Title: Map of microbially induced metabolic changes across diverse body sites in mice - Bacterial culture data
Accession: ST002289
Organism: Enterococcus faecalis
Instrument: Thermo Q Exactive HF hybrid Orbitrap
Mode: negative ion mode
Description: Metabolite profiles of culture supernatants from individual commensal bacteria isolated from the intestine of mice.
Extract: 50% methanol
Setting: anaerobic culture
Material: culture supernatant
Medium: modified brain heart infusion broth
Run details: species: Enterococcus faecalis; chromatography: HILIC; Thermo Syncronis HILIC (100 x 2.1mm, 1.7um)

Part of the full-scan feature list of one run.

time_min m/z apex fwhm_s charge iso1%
2.87 313.048 1.2e4 12 - -
2.88 105.989 9.6e4 59 - -
2.88 89.017 3.0e4 5 - -
2.88 216.087 2.3e4 13 - -
2.88 89.249 1.0e4 4 - -
2.88 184.043 1.0e4 13 - -
2.89 197.056 8.4e4 16 1 8
2.89 176.038 6.6e4 15 - -
2.89 198.022 1.7e4 9 - -
2.90 83.025 8.8e4 5 - -
2.90 157.871 1.0e4 14 - -
2.91 116.035 3.3e4 12 - -
2.91 89.018 3.0e4 5 - -
2.91 221.949 1.1e4 12 - -
2.92 89.029 3.7e4 13 - -
2.92 244.027 1.5e4 12 - -
2.93 259.074 1.1e5 20 1 10
2.93 89.019 3.2e4 12 - -
2.93 89.031 2.8e4 5 - -
2.93 155.873 2.3e4 29 - -
2.93 100.914 1.6e4 7 - -
2.95 83.025 8.9e4 4 - -
2.95 89.030 4.4e4 6 - -
2.95 89.019 3.5e4 3 - -
2.95 136.862 1.1e4 31 - -
2.97 88.800 1.2e4 3 - -
2.97 89.249 1.1e4 9 - -
2.97 157.872 1.0e4 12 - -
2.99 89.009 9.2e4 3 - -
3.00 188.055 5.9e4 20 1 8
3.00 89.017 2.9e4 3 1 7
3.03 83.025 8.9e4 4 - -
3.03 85.999 1.7e4 30 - -
3.03 100.914 1.6e4 13 - -
3.04 88.800 1.0e4 5 - -
3.06 89.029 3.6e4 7 - -
3.06 231.043 1.1e4 13 - -
3.07 89.031 3.5e4 8 - -
3.08 116.928 9.2e4 17 - -
3.08 182.045 1.1e4 12 - -
3.08 334.106 1.1e4 23 - -
3.10 91.003 9.5e4 5 - -
3.10 89.030 2.4e4 4 - -
3.10 412.052 1.2e4 4 - -
3.11 89.018 2.8e4 3 - -
3.11 160.061 1.7e4 13 - -
3.12 105.960 9.7e4 25 - -
3.16 106.041 1.1e4 47 - -
3.19 89.031 4.5e4 5 - -
3.19 89.029 4.0e4 6 - -
3.19 89.017 3.6e4 5 - -
3.19 138.019 3.2e4 6 - -
3.20 88.800 1.7e4 8 - -
3.20 89.249 1.5e4 3 - -
3.20 244.075 1.5e4 24 - -
3.20 243.084 1.4e4 6 - -
3.21 217.011 8.6e4 12 1 7
3.21 312.119 4.7e4 6 1 16
3.21 339.115 2.7e4 8 - -
3.21 137.024 1.4e4 7 - -
3.21 280.980 1.2e4 4 - -
3.21 89.245 1.1e4 27 - -
3.21 163.039 1.1e4 4 - -
3.21 295.946 1.1e4 11 - -
3.21 183.113 1.1e4 10 - -
3.21 191.972 1.0e4 23 - -
3.22 132.074 7.6e4 6 1 7
3.22 184.933 3.2e4 19 - -
3.22 334.100 2.3e4 7 - -
3.22 234.975 1.9e4 5 - -
3.22 269.024 1.5e4 9 - -
3.22 69.009 1.5e4 4 - -
3.22 85.065 1.4e4 8 - -
3.22 181.939 1.3e4 14 - -
3.22 137.891 1.2e4 10 - -
3.22 154.959 1.2e4 19 - -
3.22 182.027 1.0e4 3 - -
3.22 249.084 1.0e4 4 - -
3.23 87.008 9.8e4 44 1 5
3.23 169.025 5.1e4 6 - -
3.23 124.001 4.4e4 5 - -
3.23 84.990 2.8e4 6 - -
3.23 190.949 2.2e4 3 - -
3.23 136.051 1.9e4 4 - -
3.23 132.900 1.9e4 9 - -
3.23 246.846 1.9e4 13 - -
3.23 295.090 1.9e4 6 - -
3.23 191.006 1.8e4 4 - -
3.23 89.249 1.5e4 5 - -
3.23 152.032 1.1e4 7 - -
3.23 192.944 1.0e4 3 - -
3.24 196.022 4.6e4 5 - -
3.24 214.107 4.1e4 8 - -
3.24 111.019 3.8e4 4 - -
3.24 172.985 3.7e4 6 - -
3.24 149.027 3.4e4 7 - -
3.24 166.053 3.2e4 8 - -
3.24 100.914 3.1e4 8 - -
3.24 280.079 1.9e4 6 - -
3.24 144.066 1.8e4 22 - -
3.24 244.849 1.7e4 6 - -
3.24 143.034 1.4e4 10 - -
3.24 109.040 1.2e4 3 - -
3.24 144.990 1.2e4 6 - -
3.24 168.006 1.0e4 5 - -
3.24 133.014 1.0e4 6 - -
3.25 110.035 3.9e4 12 - -
3.25 191.019 1.4e4 7 - -
3.26 89.009 5.3e4 4 - -
3.26 90.029 3.4e4 7 - -
3.26 128.928 1.8e4 15 - -
3.26 88.803 1.2e4 13 - -
3.27 244.847 4.9e4 10 - -
3.27 139.944 4.9e4 32 - -
3.27 186.954 4.7e4 17 - -
3.27 297.732 4.6e4 8 1 11
3.27 236.816 4.2e4 9 - -
3.27 241.118 3.9e4 15 - -
3.27 194.905 3.7e4 18 - -
3.27 251.920 2.1e4 15 - -
3.27 199.850 1.5e4 10 - -
3.27 202.856 1.4e4 11 - -
3.27 232.824 1.4e4 10 - -
3.27 115.943 1.3e4 6 - -
3.27 237.816 1.3e4 5 - -
3.27 187.021 1.2e4 29 - -
3.27 245.847 1.1e4 8 - -
3.27 263.771 1.1e4 10 - -
3.28 117.919 5.5e4 28 - -
3.28 201.858 5.2e4 11 - -
3.28 356.861 4.7e4 10 1 22
3.28 312.835 4.3e4 10 1 22
3.28 256.936 3.8e4 29 - -
3.28 89.017 3.6e4 4 - -
3.28 235.819 3.3e4 5 - -
3.28 295.734 3.3e4 8 1 21
3.28 198.863 2.6e4 10 - -
3.28 218.102 2.6e4 17 - -
3.28 152.961 2.5e4 98 - -
3.28 343.891 2.3e4 12 - -
3.28 182.988 2.1e4 3 - -
3.28 351.786 2.0e4 12 - -
3.28 288.873 1.8e4 8 - -
3.28 377.107 1.5e4 7 - -
3.29 142.928 1.1e5 24 - -
3.29 117.019 7.5e4 10 - -
3.29 411.879 1.8e4 18 - -
3.29 190.953 1.6e4 9 - -
3.29 333.081 1.6e4 11 - -
3.29 115.897 1.4e4 14 - -
3.30 89.029 4.4e4 10 - -
3.30 89.019 4.0e4 7 - -
3.30 349.789 2.0e4 13 - -
3.30 117.924 1.7e4 5 - -
3.30 170.938 1.4e4 16 - -
3.30 115.943 1.4e4 13 - -
3.30 293.074 1.1e4 9 - -
3.31 68.014 6.8e4 33 - -
3.31 89.017 3.3e4 3 - -
3.31 187.097 1.3e4 10 - -
3.31 372.834 1.3e4 10 - -
3.31 292.102 1.2e4 11 - -
3.32 89.040 7.2e4 3 - -
3.32 230.102 2.5e4 8 - -
3.32 261.063 2.1e4 8 - -
3.33 90.029 2.8e4 6 - -
3.36 204.050 4.7e4 7 - -
3.36 100.914 3.8e4 11 - -
3.36 89.249 1.8e4 8 - -
3.36 229.118 1.3e4 7 - -
3.36 250.107 1.1e4 9 - -
3.36 318.069 1.1e4 10 - -
3.36 451.181 1.1e4 6 - -
3.37 89.019 4.7e4 3 - -
3.37 213.888 2.7e4 38 - -
3.37 323.084 2.4e4 8 - -
3.37 353.134 2.4e4 6 - -
3.37 310.103 2.4e4 10 - -
3.37 337.100 1.8e4 11 - -
3.37 243.043 1.8e4 4 - -
3.37 88.800 1.8e4 7 - -
3.37 309.108 1.8e4 9 - -
3.37 263.102 1.3e4 11 - -
3.37 227.936 1.2e4 16 - -
3.37 167.082 1.1e4 6 - -
3.37 91.031 1.0e4 8 - -
3.38 231.966 2.0e4 34 - -
3.38 279.058 1.0e4 7 - -
3.40 89.017 3.8e4 4 - -
3.40 89.031 3.7e4 5 - -
3.40 83.930 1.1e4 15 - -
3.42 89.031 3.0e4 7 - -
3.43 89.019 4.5e4 6 - -
3.43 89.029 4.4e4 4 - -
3.43 325.139 1.1e4 16 - -
3.44 100.914 2.9e4 5 - -
3.44 180.878 1.2e4 5 - -
3.44 325.100 1.2e4 9 - -
3.44 136.862 1.0e4 7 - -
3.45 89.017 4.3e4 4 - -
3.45 109.999 2.9e4 6 - -
3.45 121.981 2.5e4 6 - -
3.45 250.071 2.5e4 8 - -
3.47 212.055 3.2e4 10 - -
3.47 88.800 1.3e4 4 - -
3.47 156.951 1.0e4 35 - -
3.47 145.050 1.0e4 14 - -
3.49 329.134 6.1e4 12 1 17
3.49 243.097 5.6e4 7 1 11
3.49 89.031 3.1e4 7 - -
3.49 100.914 2.4e4 3 - -
3.49 158.045 2.3e4 6 - -
3.49 287.745 2.0e4 8 - -
3.49 115.943 1.0e4 24 - -
3.50 318.736 6.6e4 8 - -
3.50 226.829 5.5e4 8 - -
3.50 89.019 4.1e4 6 - -
3.50 157.025 2.5e4 6 - -
3.50 226.801 2.2e4 6 - -
3.50 273.108 1.3e4 10 - -
3.50 287.123 1.2e4 25 - -
3.50 197.056 1.1e4 8 - -
3.51 229.951 7.0e4 81 - -
3.51 224.802 4.6e4 8 - -
3.51 89.030 3.5e4 8 - -
3.51 249.807 2.6e4 8 - -
3.51 89.019 2.6e4 13 - -
3.51 180.878 1.8e4 4 - -
3.51 289.742 1.6e4 8 - -
3.51 216.087 1.4e4 5 - -
3.51 351.079 1.3e4 6 - -
3.51 380.712 1.2e4 6 - -
3.51 226.799 1.1e4 5 - -
3.52 247.808 5.9e4 8 - -
3.52 266.063 4.2e4 5 1 17
3.52 89.017 3.7e4 6 - -
3.52 100.952 2.9e4 11 - -
3.52 215.885 1.7e4 34 - -
3.52 185.962 1.0e4 8 - -
3.53 89.020 2.6e4 10 - -
3.53 198.807 1.6e4 34 - -
3.53 196.810 1.5e4 30 - -
3.53 88.800 1.3e4 15 - -
3.53 125.873 1.2e4 6 - -
3.53 276.110 1.1e4 11 - -
3.54 160.061 1.1e5 7 - -
3.54 232.931 4.8e4 70 - -
3.54 100.914 2.8e4 7 - -
3.54 189.033 2.4e4 10 - -
3.54 330.165 1.7e4 9 - -
3.55 240.134 4.5e4 8 1 11
3.55 98.949 2.8e4 6 - -
3.55 59.996 2.0e4 6 - -
3.55 273.901 1.0e4 6 - -
3.56 144.045 1.3e4 10 - -
3.57 180.059 2.6e4 24 - -
3.57 267.071 1.5e4 7 - -
3.58 96.960 6.3e4 7 - -
3.58 124.954 3.1e4 8 - -
3.58 89.017 2.5e4 5 - -
3.58 245.971 2.3e4 39 - -
3.58 346.103 1.6e4 6 - -
3.58 274.118 1.1e4 8 - -
3.59 225.060 9.4e4 28 - -
3.59 71.014 5.1e4 29 - -
3.59 265.074 1.3e4 26 - -
3.59 243.080 1.1e4 12 - -
3.60 129.019 8.3e4 6 - -
3.60 89.031 2.8e4 16 - -
3.60 93.009 1.9e4 10 - -
3.62 173.045 1.3e4 7 - -
3.63 100.915 2.1e4 3 - -
3.63 85.012 1.7e4 37 - -
3.64 362.134 1.5e4 10 - -
3.64 185.924 1.1e4 5 - -
3.64 203.049 1.1e4 12 - -
3.65 174.040 2.5e4 8 - -
3.65 174.076 2.4e4 10 - -
3.65 90.028 2.2e4 6 - -
3.66 100.926 4.1e4 36 - -
3.66 258.108 2.8e4 7 - -
3.66 100.914 2.5e4 5 - -
3.66 89.017 2.4e4 8 - -
3.66 272.103 1.6e4 11 - -
3.66 318.108 1.5e4 10 - -
3.66 415.043 1.3e4 7 - -
3.66 59.013 1.3e4 23 - -
3.67 155.951 7.8e4 36 - -
3.67 241.972 7.6e4 43 - -
3.67 311.085 5.0e4 7 1 13
3.67 144.959 3.9e4 5 - -
3.67 107.025 3.9e4 5 - -
3.67 113.024 3.7e4 29 - -
3.67 135.894 3.6e4 38 - -
3.67 263.123 3.0e4 7 - -
3.67 89.019 3.0e4 7 - -
3.67 306.069 2.4e4 7 - -
3.67 155.082 2.1e4 7 - -
3.67 284.087 2.1e4 8 - -
3.67 286.014 2.0e4 37 - -
3.67 257.030 1.7e4 7 - -
3.67 412.052 1.5e4 3 - -
3.67 221.053 1.4e4 8 - -
3.67 422.116 1.3e4 9 - -
3.68 94.004 7.4e4 16 - -
3.68 379.134 4.0e4 8 1 19
3.68 267.058 3.0e4 8 - -
3.68 399.150 2.0e4 6 - -
3.68 200.068 1.6e4 5 - -
3.68 227.959 1.3e4 8 - -
3.68 343.022 1.1e4 9 - -
3.68 427.131 1.0e4 7 - -
3.69 206.048 5.7e4 30 - -
3.69 102.019 5.0e4 22 - -
3.69 174.022 3.0e4 24 - -
3.69 289.103 2.0e4 8 - -
3.69 137.891 1.3e4 20 - -
3.69 285.105 1.2e4 8 - -
3.69 235.048 1.1e4 7 - -
3.70 93.009 3.9e4 6 - -
3.70 89.030 3.0e4 20 - -
3.70 321.108 2.3e4 7 - -
3.70 416.154 1.6e4 5 - -
3.70 241.057 1.2e4 9 - -
3.70 348.105 1.1e4 6 - -
3.70 138.055 1.0e4 9 - -
3.70 196.072 1.0e4 11 - -
3.71 222.810 3.2e4 9 - -
3.71 231.043 1.3e4 7 - -
3.72 306.093 4.1e4 24 1 14
3.72 250.950 2.5e4 10 - -
3.72 263.038 1.9e4 11 - -
3.72 395.999 1.1e4 9 - -
3.74 155.034 3.0e4 7 - -
3.74 152.022 1.9e4 11 - -
3.74 119.036 1.9e4 7 - -
3.75 158.900 5.4e4 9 - -
3.75 100.952 1.8e4 3 - -
3.75 100.914 1.7e4 9 - -
3.76 157.871 2.4e4 16 - -
3.76 165.041 1.2e4 14 - -
3.76 350.119 1.0e4 27 - -
3.77 89.040 7.5e4 8 - -
3.77 116.035 6.9e4 10 - -
3.77 89.031 2.0e4 5 - -
3.77 297.938 1.0e4 59 - -
3.78 89.042 1.7e4 4 - -
3.78 216.853 1.2e4 30 - -
3.79 91.029 1.0e5 3 - -
3.79 89.031 2.2e4 6 - -
3.80 143.034 6.1e4 12 - -
3.80 231.076 2.0e4 8 - -
3.80 266.825 1.5e4 5 - -
3.80 216.087 1.4e4 9 - -
3.80 303.919 1.1e4 24 - -
3.81 93.009 6.4e4 7 - -
3.81 281.088 3.5e4 7 - -
3.81 215.103 3.3e4 8 - -
3.81 89.018 2.1e4 7 - -
3.81 227.959 2.1e4 7 - -
3.81 323.005 1.2e4 45 - -
3.82 270.941 2.6e4 74 - -
3.82 285.054 1.5e4 7 - -
3.84 151.947 1.2e4 17 - -
3.84 247.107 1.2e4 7 - -
3.85 93.009 7.2e4 3 - -
3.85 70.029 1.6e4 6 - -
3.86 230.066 3.0e4 5 - -
3.86 131.034 2.5e4 39 - -
3.86 157.871 2.4e4 3 - -
3.86 89.019 2.2e4 12 - -
3.86 227.959 2.0e4 3 - -
3.86 309.173 2.0e4 4 - -
3.86 198.076 1.2e4 6 - -
3.86 224.936 1.0e4 26 - -
3.86 272.871 1.0e4 7 - -
3.87 159.077 7.7e4 6 - -
3.87 222.810 6.3e4 9 - -
3.87 283.102 4.3e4 9 - -
3.87 249.807 3.7e4 5 - -
3.87 182.873 3.6e4 9 - -
3.87 266.826 3.0e4 5 - -
3.87 89.030 2.4e4 13 - -
3.87 89.017 2.2e4 5 - -
3.87 353.199 1.2e4 5 - -
3.88 74.962 1.0e4 30 - -
3.89 157.871 2.1e4 5 - -
3.89 299.032 1.1e4 9 - -
3.90 116.920 1.0e5 5 - -
3.90 290.862 2.5e4 11 - -
3.91 89.040 1.1e5 3 - -
3.91 226.829 1.9e4 25 - -
3.91 227.959 1.7e4 7 - -
3.91 229.047 1.7e4 10 - -
3.91 325.118 1.4e4 9 - -
3.93 182.873 4.9e4 7 - -
3.93 293.178 3.3e4 4 - -
3.93 300.119 2.7e4 9 - -
3.93 156.066 2.4e4 9 - -
3.93 176.874 1.6e4 16 - -
